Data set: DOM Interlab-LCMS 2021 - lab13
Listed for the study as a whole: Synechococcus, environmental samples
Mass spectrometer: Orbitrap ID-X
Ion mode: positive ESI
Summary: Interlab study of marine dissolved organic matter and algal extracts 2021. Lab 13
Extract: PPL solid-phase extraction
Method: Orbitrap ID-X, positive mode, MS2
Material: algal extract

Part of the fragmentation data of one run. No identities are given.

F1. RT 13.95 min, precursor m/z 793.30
<mz_values>95.18 109.21 146.85 146.87 173.55 313.58 314.59 357.54 449.00 483.85 493.88 497.80 596.01 793.32</mz_values>
<intensity_values>12 13 17 11 16 100 25 15 11 13 21 22 28 69</intensity_values>

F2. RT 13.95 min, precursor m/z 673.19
<mz_values>85.19 87.13 89.15 130.22 133.22 173.54 173.55 177.29 313.58 459.74 460.74 656.15 657.15 673.19</mz_values>
<intensity_values>7 11 100 9 81 13 7 24 7 54 15 23 10 60</intensity_values>

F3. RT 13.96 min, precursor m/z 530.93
<mz_values>141.27 167.27 170.29 173.54 183.32 244.40 277.49 279.51 280.51 309.55 311.57 312.57 313.58 482.86</mz_values>
<intensity_values>20 18 60 39 20 18 22 63 19 17 100 26 26 95</intensity_values>

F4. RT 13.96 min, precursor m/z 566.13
<mz_values>281.57 282.56 283.56 299.60 300.61 309.63 310.62 311.62 327.66 328.67 565.93 566.13</mz_values>
<intensity_values>35 98 20 35 8 32 100 23 32 10 5 66</intensity_values>

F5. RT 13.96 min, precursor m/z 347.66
<mz_values>69.14 71.16 85.19 87.17 89.15 97.20 99.22 103.18 130.22 133.22 151.25 173.54 173.55 271.53</mz_values>
<intensity_values>11 100 65 8 51 5 6 17 7 7 39 4 7 7</intensity_values>

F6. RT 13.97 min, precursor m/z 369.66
<mz_values>86.15 102.19 122.16 146.86 173.54 173.55 227.35 256.52 323.93 324.65 369.66 369.69 369.75 369.80</mz_values>
<intensity_values>4 3 1 1 3 4 2 5 1 4 100 3 4 18</intensity_values>

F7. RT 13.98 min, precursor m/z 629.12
<mz_values>85.19 87.13 89.15 133.22 173.54 177.29 221.36 329.63 415.67 416.67 612.08 613.08 629.00 629.12</mz_values>
<intensity_values>8 6 100 86 9 25 6 6 53 12 31 14 6 56</intensity_values>

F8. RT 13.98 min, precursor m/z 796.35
<mz_values>88.48 88.48 88.60 173.54 173.55 311.57 313.58 361.53 497.80 498.81 539.86 540.86 600.01 796.35</mz_values>
<intensity_values>2 2 2 4 3 2 9 2 17 6 6 3 4 100</intensity_values>

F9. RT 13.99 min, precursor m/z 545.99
<mz_values>107.19 125.22 152.26 153.24 170.29 171.29 173.55 227.35 244.40 313.58 314.59 482.86 483.87 545.94</mz_values>
<intensity_values>9 5 5 6 66 7 15 6 12 24 8 100 52 22</intensity_values>

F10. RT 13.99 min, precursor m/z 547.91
<mz_values>121.15 139.18 173.54 227.35 275.42 291.41 301.46 313.58 359.62 484.87 513.89 529.88 530.89 547.90</mz_values>
<intensity_values>26 100 54 23 17 64 19 39 18 17 36 39 28 21</intensity_values>

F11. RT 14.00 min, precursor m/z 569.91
<mz_values>87.13 89.15 133.22 173.54 173.55 177.29 221.36 251.37 283.46 327.53 371.60 505.85 553.98 569.92</mz_values>
<intensity_values>4 83 78 11 5 26 5 6 6 6 100 5 7 24</intensity_values>

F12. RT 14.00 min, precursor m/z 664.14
<mz_values>146.85 149.28 173.54 229.37 313.58 439.64 467.84 495.76 496.76 551.88 552.88 607.99 609.00 664.14</mz_values>
<intensity_values>6 6 8 6 22 13 11 30 13 13 9 9 7 100</intensity_values>

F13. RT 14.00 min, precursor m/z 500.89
<mz_values>97.20 107.19 125.22 135.21 142.26 153.24 170.29 171.29 227.35 244.40 313.58 314.59 482.86 483.87</mz_values>
<intensity_values>7 11 13 10 8 9 100 9 6 15 25 5 79 31</intensity_values>

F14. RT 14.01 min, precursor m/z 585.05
<mz_values>85.19 89.15 130.22 133.22 173.54 177.29 283.46 311.57 371.60 372.60 517.87 568.01 569.01 585.05</mz_values>
<intensity_values>10 100 12 85 12 26 7 12 78 18 7 35 20 47</intensity_values>

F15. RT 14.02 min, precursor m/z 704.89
<mz_values>173.54 223.28 225.27 281.33 285.29 299.36 300.36 355.42 356.42 359.38 371.47 372.47 429.51 430.52</mz_values>
<intensity_values>22 66 25 26 29 62 16 100 32 32 30 12 40 17</intensity_values>

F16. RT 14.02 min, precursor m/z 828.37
<mz_values>92.04 92.15 92.15 173.55 309.59 313.58 353.58 354.58 497.80 498.81 571.88 572.88 603.08 828.37</mz_values>
<intensity_values>2 2 2 2 2 6 7 2 14 7 6 3 4 100</intensity_values>

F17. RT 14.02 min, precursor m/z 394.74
<mz_values>86.18 89.15 116.22 133.22 151.25 173.54 177.29 195.32 196.32 196.40</mz_values>
<intensity_values>9 45 18 26 6 5 5 100 7 16</intensity_values>

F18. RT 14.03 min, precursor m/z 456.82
<mz_values>83.17 95.18 97.20 109.21 127.24 155.26 161.29 173.29 173.54 183.32 217.41 235.44 267.50 279.51</mz_values>
<intensity_values>16 17 12 100 96 56 12 82 12 12 50 48 23 12</intensity_values>

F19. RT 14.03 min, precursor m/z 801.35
<mz_values>161.26 173.54 273.46 274.46 291.48 311.57 313.58 314.59 347.57 519.92 586.03 587.04 604.06 605.07</mz_values>
<intensity_values>11 51 77 13 12 12 99 25 22 25 100 73 53 39</intensity_values>

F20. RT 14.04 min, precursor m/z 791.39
<mz_values>95.18 133.22 173.54 263.50 313.58 314.59 337.61 338.61 497.80 576.08 577.08</mz_values>
<intensity_values>4 4 21 5 100 26 33 10 5 25 17</intensity_values>

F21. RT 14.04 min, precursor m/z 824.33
<mz_values>109.21 229.37 230.37 313.58 314.59 325.60 349.55 467.84 468.84 497.80 498.81 507.91 508.91 824.34</mz_values>
<intensity_values>6 8 5 42 24 11 8 11 13 8 7 9 14 100</intensity_values>

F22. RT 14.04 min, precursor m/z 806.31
<mz_values>89.59 89.70 173.54 313.58 314.59 331.52 497.80 498.81 509.77 549.81 591.07 592.05 640.04 806.31</mz_values>
<intensity_values>2 2 13 14 3 6 12 5 3 3 2 2 3 100</intensity_values>

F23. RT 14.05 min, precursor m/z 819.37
<mz_values>173.53 173.54 173.55 187.50 313.58 314.59 327.52 337.61 576.07 604.06 605.07 622.09 623.09 819.32</mz_values>
<intensity_values>11 60 13 8 100 39 7 9 8 18 16 23 17 12</intensity_values>

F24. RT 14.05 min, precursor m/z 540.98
<mz_values>71.16 85.19 89.15 130.22 133.22 134.22 173.54 177.29 283.46 327.53 328.53 523.94 524.94 540.98</mz_values>
<intensity_values>8 6 100 8 87 5 10 25 6 98 20 33 17 26</intensity_values>

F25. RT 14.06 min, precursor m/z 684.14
<mz_values>173.54 173.55 283.54 313.58 335.55 339.61 359.38 497.80 521.90 533.91 599.84 648.13 649.13 684.13</mz_values>
<intensity_values>30 10 10 11 8 14 11 10 8 15 6 100 53 81</intensity_values>

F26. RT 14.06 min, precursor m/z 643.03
<mz_values>81.15 93.16 95.18 133.17 146.85 207.28 283.54 284.55 313.58 314.59 445.75 446.75 643.08 643.23</mz_values>
<intensity_values>10 9 10 11 10 65 12 23 95 12 100 24 10 17</intensity_values>

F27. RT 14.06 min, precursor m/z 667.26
<mz_values>81.15 95.18 173.54 173.55 283.54 284.55 309.59 310.59 311.60 599.84 667.26</mz_values>
<intensity_values>4 5 13 22 100 22 100 14 5 15 94</intensity_values>

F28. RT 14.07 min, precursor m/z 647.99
<mz_values>89.15 125.06 135.25 173.54 173.55 173.56 282.37 313.58 328.96 425.46 497.80 497.86 648.00 648.13</mz_values>
<intensity_values>10 7 6 31 17 7 6 15 7 6 13 7 100 26</intensity_values>

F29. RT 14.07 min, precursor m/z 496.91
<mz_values>71.16 85.19 89.15 130.22 133.22 173.55 177.29 195.32 283.46 284.46 285.56 479.87 480.87 496.91</mz_values>
<intensity_values>13 9 100 10 75 5 24 5 88 13 6 43 16 10</intensity_values>

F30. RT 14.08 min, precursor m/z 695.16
<mz_values>97.20 125.22 143.25 173.55 189.30 203.33 227.35 259.41 260.42 313.58 314.59 497.80 497.88 498.88</mz_values>
<intensity_values>7 12 6 6 4 11 6 53 9 100 23 5 51 18</intensity_values>

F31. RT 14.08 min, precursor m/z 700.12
<mz_values>105.11 225.33 313.59 443.63 444.64 497.81 498.81 537.91 700.02 700.06 700.13</mz_values>
<intensity_values>1 2 2 7 2 17 5 1 2 2 100</intensity_values>

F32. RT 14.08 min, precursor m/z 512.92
<mz_values>89.15 130.22 133.22 134.22 173.55 177.29 239.39 283.46 327.53 328.53 495.88 512.92</mz_values>
<intensity_values>76 8 70 5 15 19 6 10 100 17 8 20</intensity_values>

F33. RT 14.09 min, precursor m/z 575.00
<mz_values>81.15 95.18 109.21 121.22 139.25 163.27 173.54 227.35 245.38 301.46 313.58 314.59 539.93 540.93</mz_values>
<intensity_values>6 5 5 6 7 6 10 7 29 32 100 29 35 15</intensity_values>

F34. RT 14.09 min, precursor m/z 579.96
<mz_values>173.54 267.38 268.39 282.56 295.60 296.59 310.62 313.58 313.63 323.47 323.66 324.65 579.96 580.16</mz_values>
<intensity_values>30 32 5 14 16 6 4 5 10 5 4 9 100 13</intensity_values>

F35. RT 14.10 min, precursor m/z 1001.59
<mz_values>173.53 173.55 229.37 293.50 313.58 314.59 403.62 467.84 468.84 541.90 542.91 625.07 642.09 643.09</mz_values>
<intensity_values>9 47 11 8 100 32 23 19 10 9 8 8 51 80</intensity_values>

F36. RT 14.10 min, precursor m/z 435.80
<mz_values>71.16 85.19 87.13 89.15 95.18 133.22 146.85 151.25 173.54 177.29 195.32 239.39 391.73 435.80</mz_values>
<intensity_values>27 14 17 100 8 65 8 8 12 12 13 37 12 12</intensity_values>

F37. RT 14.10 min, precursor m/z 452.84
<mz_values>71.16 85.19 89.15 130.22 133.22 151.25 177.29 195.32 239.39 240.39 435.80 436.80</mz_values>
<intensity_values>12 9 89 8 61 7 12 5 100 8 54 12</intensity_values>

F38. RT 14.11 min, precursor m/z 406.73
<mz_values>70.90 89.15 96.83 97.66 117.72 119.63 133.22 173.54 173.54 360.68 361.68 363.96 406.68 406.73</mz_values>
<intensity_values>6 10 6 6 6 6 10 14 57 52 8 6 25 100</intensity_values>

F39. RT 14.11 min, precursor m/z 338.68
<mz_values>69.14 71.16 81.15 83.17 95.18 97.20 109.21 111.23 121.22 135.25 149.28 303.61 321.63 338.68</mz_values>
<intensity_values>34 13 16 38 15 30 12 15 12 14 13 24 33 100</intensity_values>

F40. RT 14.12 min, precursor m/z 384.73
<mz_values>69.14 71.16 81.15 83.17 95.18 97.20 109.21 111.23 121.22 135.25 303.61 321.63 338.68 339.68</mz_values>
<intensity_values>13 7 8 13 10 15 7 7 7 7 12 20 100 22</intensity_values>

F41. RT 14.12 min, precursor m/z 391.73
<mz_values>71.16 73.14 85.19 87.13 89.15 107.18 133.22 146.85 149.17 151.25 173.54 177.29 195.32 391.73</mz_values>
<intensity_values>20 5 14 6 100 9 41 5 14 9 6 14 57 15</intensity_values>

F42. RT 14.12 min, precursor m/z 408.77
<mz_values>71.16 85.19 89.15 107.18 130.22 133.22 151.25 173.54 177.29 195.32 196.32 391.73 392.73</mz_values>
<intensity_values>10 7 70 6 8 40 6 11 9 100 7 45 10</intensity_values>

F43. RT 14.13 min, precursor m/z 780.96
<mz_values>173.54 223.28 299.36 345.32 355.42 356.42 357.40 359.38 360.39 361.38 415.45 416.45 417.45 419.41</mz_values>
<intensity_values>100 39 23 20 35 22 26 42 42 21 25 26 20 20</intensity_values>

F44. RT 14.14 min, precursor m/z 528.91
<mz_values>89.15 109.21 125.18 133.22 137.23 165.25 173.54 173.55 183.28 184.29 209.36 327.53 328.53 329.53</mz_values>
<intensity_values>10 8 6 11 5 23 9 11 100 12 9 5 5 5</intensity_values>

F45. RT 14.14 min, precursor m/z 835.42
<mz_values>173.54 275.47 311.57 313.58 314.59 493.88 497.80 588.05 589.05 606.08 607.08 639.06 700.12 751.27</mz_values>
<intensity_values>8 12 11 79 26 7 13 30 28 12 11 12 100 11</intensity_values>

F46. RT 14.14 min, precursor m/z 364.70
<mz_values>71.16 85.19 89.15 107.18 130.22 133.22 151.25 152.25 173.54 347.66 348.66</mz_values>
<intensity_values>21 15 100 5 11 28 85 5 5 39 9</intensity_values>

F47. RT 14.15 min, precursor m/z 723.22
<mz_values>97.20 125.22 171.27 173.55 203.33 227.35 259.41 260.42 313.59 314.59 497.88 498.88 515.91 723.23</mz_values>
<intensity_values>5 8 5 42 9 12 65 10 100 26 71 31 5 83</intensity_values>

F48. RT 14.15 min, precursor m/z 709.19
<mz_values>97.20 125.22 171.27 189.30 203.33 227.35 259.41 260.42 313.59 314.59 453.81 497.88 498.89 709.20</mz_values>
<intensity_values>7 9 5 6 8 14 60 10 100 22 7 56 26 32</intensity_values>

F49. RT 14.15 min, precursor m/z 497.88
<mz_values>83.17 89.15 95.18 97.20 125.22 133.22 134.22 173.54 173.55 177.29 203.33 283.46 284.46 497.88</mz_values>
<intensity_values>10 58 14 25 43 49 12 23 21 13 32 55 35 100</intensity_values>

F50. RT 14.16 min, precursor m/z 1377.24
<mz_values>173.53 173.54 192.91 210.56 219.65 308.71 443.63 497.80 498.81 527.70 700.12 701.13 702.13 1307.38</mz_values>
<intensity_values>7 47 5 4 5 5 9 15 9 5 89 100 12 6</intensity_values>

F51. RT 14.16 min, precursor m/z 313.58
<mz_values>69.14 71.16 81.15 83.17 85.19 95.18 97.20 109.21 146.84 146.85 173.54 287.74 313.56 313.58</mz_values>
<intensity_values>6 31 10 11 16 23 6 6 6 8 12 6 6 100</intensity_values>

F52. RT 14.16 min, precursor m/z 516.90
<mz_values>83.17 95.18 123.20 151.22 173.54 187.28 189.30 243.36 245.38 311.57 313.58 314.59 481.83 482.83</mz_values>
<intensity_values>9 13 29 12 20 13 10 39 13 32 51 15 100 42</intensity_values>

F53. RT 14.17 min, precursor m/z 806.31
<mz_values>173.53 173.55 313.58 314.59 467.84 497.80 498.81 507.91 549.81 608.10 609.10 610.08 700.12 806.31</mz_values>
<intensity_values>3 10 27 7 3 14 4 3 3 3 3 4 8 100</intensity_values>

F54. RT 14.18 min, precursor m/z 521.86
<mz_values>83.19 89.15 95.18 154.19 173.54 173.55 209.29 211.30 260.83 283.54 357.18 521.86 521.90 522.10</mz_values>
<intensity_values>3 3 3 3 4 21 19 3 3 3 3 100 5 3</intensity_values>

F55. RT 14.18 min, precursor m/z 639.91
<mz_values>283.54 465.69 507.78 535.80 536.81 552.82 553.83 579.84 580.84 595.88 599.84 621.89 639.92 640.04</mz_values>
<intensity_values>22 6 8 13 8 32 14 14 11 9 24 16 100 6</intensity_values>

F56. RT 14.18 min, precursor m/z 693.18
<mz_values>95.18 137.27 173.54 173.55 201.35 257.43 309.59 310.59 311.60 313.58 314.59 495.90 496.90 693.31</mz_values>
<intensity_values>8 5 19 19 15 48 32 7 8 100 21 53 23 18</intensity_values>

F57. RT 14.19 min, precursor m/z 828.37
<mz_values>173.53 173.54 173.55 309.58 310.59 313.58 353.62 432.07 473.53 497.80 498.81 639.80 720.02 794.33</mz_values>
<intensity_values>20 100 20 84 14 22 13 11 11 15 16 13 12 12</intensity_values>

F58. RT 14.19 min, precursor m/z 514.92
<mz_values>83.17 89.15 123.24 173.54 184.32 187.32 243.40 311.57 312.57 313.58 479.85 480.85 496.89 497.89</mz_values>
<intensity_values>14 16 25 77 100 20 54 92 19 44 70 36 63 22</intensity_values>

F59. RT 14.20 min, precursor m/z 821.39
<mz_values>173.54 173.55 229.37 277.49 313.58 314.59 349.54 351.60 497.80 507.91 508.91 608.10 609.10 712.09</mz_values>
<intensity_values>26 46 12 15 100 29 27 18 30 56 29 11 12 16</intensity_values>

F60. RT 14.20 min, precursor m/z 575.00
<mz_values>121.22 139.25 163.27 181.30 227.35 245.38 246.39 283.43 301.46 302.47 313.58 314.59 539.93 540.93</mz_values>
<intensity_values>12 10 12 8 19 46 7 11 49 9 100 28 90 55</intensity_values>

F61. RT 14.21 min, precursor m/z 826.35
<mz_values>91.82 91.93 91.93 173.54 313.58 351.56 352.57 497.80 498.81 547.00 569.86 570.86 619.10 826.35</mz_values>
<intensity_values>3 2 2 2 7 18 5 14 8 2 7 2 2 100</intensity_values>

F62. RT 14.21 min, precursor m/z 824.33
<mz_values>173.55 229.37 313.58 314.59 325.60 349.55 467.84 468.84 497.80 508.91 564.06 567.84 712.09 824.34</mz_values>
<intensity_values>19 5 30 11 6 5 5 6 5 5 6 6 4 100</intensity_values>

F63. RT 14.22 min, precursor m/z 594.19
<mz_values>159.26 173.55 309.63 310.62 311.62 313.58 327.66 328.67 397.73 593.99 594.19</mz_values>
<intensity_values>8 4 39 100 27 10 31 8 11 6 50</intensity_values>

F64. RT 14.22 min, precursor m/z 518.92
<mz_values>89.15 95.18 97.20 109.21 125.22 151.25 173.54 189.30 227.35 245.38 313.58 314.59 483.85 484.85</mz_values>
<intensity_values>11 10 18 10 18 13 49 28 56 69 100 19 72 24</intensity_values>

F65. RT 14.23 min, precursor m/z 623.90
<mz_values>173.54 313.58 503.74 535.80 545.80 546.80 563.82 564.83 573.82 574.82 605.88 606.88 623.90</mz_values>
<intensity_values>4 3 3 4 70 31 4 4 20 7 45 23 100</intensity_values>

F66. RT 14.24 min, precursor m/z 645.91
<mz_values>89.15 133.22 173.54 313.58 459.74 460.74 483.85 537.76 585.83 586.83 613.85 627.88 645.91 646.11</mz_values>
<intensity_values>13 11 25 7 4 7 5 5 12 6 12 6 100 15</intensity_values>

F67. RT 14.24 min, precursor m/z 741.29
<mz_values>89.15 95.18 133.22 173.54 173.55 227.53 309.59 310.59 313.59 583.83 724.18 724.25 741.28</mz_values>
<intensity_values>8 5 7 27 13 5 100 20 6 7 4 9 11</intensity_values>

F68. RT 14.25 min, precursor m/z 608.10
<mz_values>81.15 95.18 97.20 151.26 173.54 277.49 278.50 309.59 313.58 314.59 351.60 590.07 591.07 607.99</mz_values>
<intensity_values>10 12 9 12 10 80 15 19 52 10 27 100 45 18</intensity_values>

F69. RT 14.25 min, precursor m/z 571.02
<mz_values>89.15 130.22 133.22 173.54 173.55 177.29 221.36 283.46 327.53 371.60 372.60 553.98 571.02</mz_values>
<intensity_values>85 10 79 7 9 24 4 7 5 100 23 6 21</intensity_values>

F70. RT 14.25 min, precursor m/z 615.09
<mz_values>87.13 89.15 109.21 130.22 133.22 173.54 173.55 177.29 221.36 371.60 415.67 416.67 598.05 615.09</mz_values>
<intensity_values>7 100 8 7 88 10 5 30 7 5 77 14 5 36</intensity_values>

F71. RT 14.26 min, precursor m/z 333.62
<mz_values>71.36 89.15 122.20 151.25 162.45 165.22 173.54 173.55 224.48 244.01 292.04 315.59 316.60 333.62</mz_values>
<intensity_values>2 6 2 4 2 3 5 5 2 2 2 17 3 100</intensity_values>

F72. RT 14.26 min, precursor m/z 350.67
<mz_values>62.34 71.16 85.19 89.15 101.16 104.17 133.22 146.85 146.86 151.25 173.54 206.57 238.03 333.63</mz_values>
<intensity_values>4 5 5 61 7 5 12 6 5 100 7 5 4 4</intensity_values>

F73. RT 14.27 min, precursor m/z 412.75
<mz_values>81.15 95.18 97.16 121.22 123.20 141.23 142.24 173.54 173.55 226.44 377.68 412.73</mz_values>
<intensity_values>13 18 48 4 46 100 6 26 6 4 8 10</intensity_values>

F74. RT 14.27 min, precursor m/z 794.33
<mz_values>88.26 109.21 173.53 173.54 173.55 313.58 319.54 359.05 483.50 497.80 498.81 537.84 592.76 794.33</mz_values>
<intensity_values>2 2 2 14 3 6 4 2 2 17 4 5 2 100</intensity_values>

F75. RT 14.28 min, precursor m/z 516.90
<mz_values>81.15 95.18 123.20 141.23 151.23 169.25 187.28 243.36 244.37 313.58 314.59 481.83 482.83</mz_values>
<intensity_values>10 11 37 13 12 6 21 52 7 68 15 100 46</intensity_values>

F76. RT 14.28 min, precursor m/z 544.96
<mz_values>81.15 109.21 125.22 173.54 203.33 233.31 277.49 289.39 291.52 309.55 310.55 313.58 481.83 544.96</mz_values>
<intensity_values>21 20 19 100 25 73 89 29 34 99 21 38 22 35</intensity_values>

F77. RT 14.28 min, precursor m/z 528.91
<mz_values>89.15 125.18 133.22 138.19 165.25 183.28 184.29 327.53 329.53 487.71</mz_values>
<intensity_values>12 5 9 6 27 100 13 6 4 5</intensity_values>

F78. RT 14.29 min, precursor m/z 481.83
<mz_values>81.15 89.15 95.18 123.20 130.22 133.22 141.23 173.54 177.29 187.28 239.39 283.46 465.84 481.83</mz_values>
<intensity_values>8 56 9 23 5 44 5 11 14 6 5 100 11 33</intensity_values>

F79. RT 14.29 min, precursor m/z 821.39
<mz_values>173.54 173.55 275.47 293.50 313.58 314.59 347.53 497.80 565.82 606.08 607.08 624.10 625.06 625.11</mz_values>
<intensity_values>25 15 14 12 100 38 17 20 11 24 18 32 10 26</intensity_values>

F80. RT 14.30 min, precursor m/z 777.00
<mz_values>223.28 225.27 281.33 285.29 299.36 355.42 356.42 359.38 360.39 371.47 372.47 429.51 430.52 445.56</mz_values>
<intensity_values>26 19 17 43 53 100 32 48 13 54 19 33 15 20</intensity_values>

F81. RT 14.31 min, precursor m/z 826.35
<mz_values>91.82 91.82 91.93 91.93 173.54 173.55 313.58 351.56 352.57 497.80 498.81 569.86 570.86 826.35</mz_values>
<intensity_values>2 2 2 2 7 4 4 13 4 12 6 7 2 100</intensity_values>

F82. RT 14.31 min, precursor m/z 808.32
<mz_values>89.82 89.93 173.54 173.55 313.58 314.59 333.53 497.80 498.81 511.79 551.83 552.83 611.08 808.33</mz_values>
<intensity_values>2 2 5 3 6 2 4 12 5 3 4 2 2 100</intensity_values>

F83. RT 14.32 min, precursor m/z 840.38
<mz_values>173.54 259.46 311.57 312.57 313.58 365.55 387.61 389.61 497.80 498.81 588.05 625.07 626.06 840.38</mz_values>
<intensity_values>30 6 45 9 20 7 6 10 19 8 19 7 17 100</intensity_values>

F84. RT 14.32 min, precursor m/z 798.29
<mz_values>173.54 311.57 313.58 323.50 345.52 497.80 498.81 505.85 541.80 547.98 583.99 602.04 798.29 798.36</mz_values>
<intensity_values>4 6 35 7 9 14 11 7 5 4 7 12 100 16</intensity_values>

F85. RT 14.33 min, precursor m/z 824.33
<mz_values>173.55 313.58 314.59 349.54 350.55 497.80 498.81 508.91 567.84 696.13 697.13 698.11 699.11 824.34</mz_values>
<intensity_values>4 14 7 9 3 14 5 6 4 5 4 7 5 100</intensity_values>

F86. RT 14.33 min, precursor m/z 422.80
<mz_values>69.14 71.16 85.19 87.17 89.15 97.20 103.18 111.23 173.54 195.32 271.53 329.63 405.76 406.76</mz_values>
<intensity_values>18 100 79 11 22 9 35 11 34 31 48 14 88 20</intensity_values>

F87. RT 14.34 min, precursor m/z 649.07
<mz_values>83.17 157.24 173.54 175.27 213.32 313.58 314.59 375.54 469.82 614.00 615.01 632.03 649.08 649.13</mz_values>
<intensity_values>18 21 33 21 36 100 20 38 23 52 22 13 14 15</intensity_values>

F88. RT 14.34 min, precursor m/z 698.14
<mz_values>95.18 109.21 146.85 146.86 173.54 313.59 441.65 495.79 497.81 498.81 662.13 663.13 698.15 698.30</mz_values>
<intensity_values>4 4 3 3 5 4 5 4 19 6 4 5 100 3</intensity_values>

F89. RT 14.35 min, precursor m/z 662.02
<mz_values>83.17 85.11 97.12 127.16 173.54 313.58 369.52 405.53 497.80 498.81 626.01 627.02 662.03 662.12</mz_values>
<intensity_values>1 1 1 1 4 3 2 2 17 4 1 1 100 5</intensity_values>

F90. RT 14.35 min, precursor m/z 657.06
<mz_values>83.17 95.18 109.21 147.20 173.55 221.31 222.32 313.58 314.59 459.78 460.78 599.84 616.19 657.07</mz_values>
<intensity_values>14 6 5 17 10 88 8 82 16 100 28 4 4 5</intensity_values>

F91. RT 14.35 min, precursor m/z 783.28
<mz_values>173.54 173.55 283.43 308.49 313.58 429.60 497.80 498.81 526.79 667.08 668.08 686.09 687.10 783.28</mz_values>
<intensity_values>4 6 2 10 4 2 12 4 2 7 4 7 3 100</intensity_values>
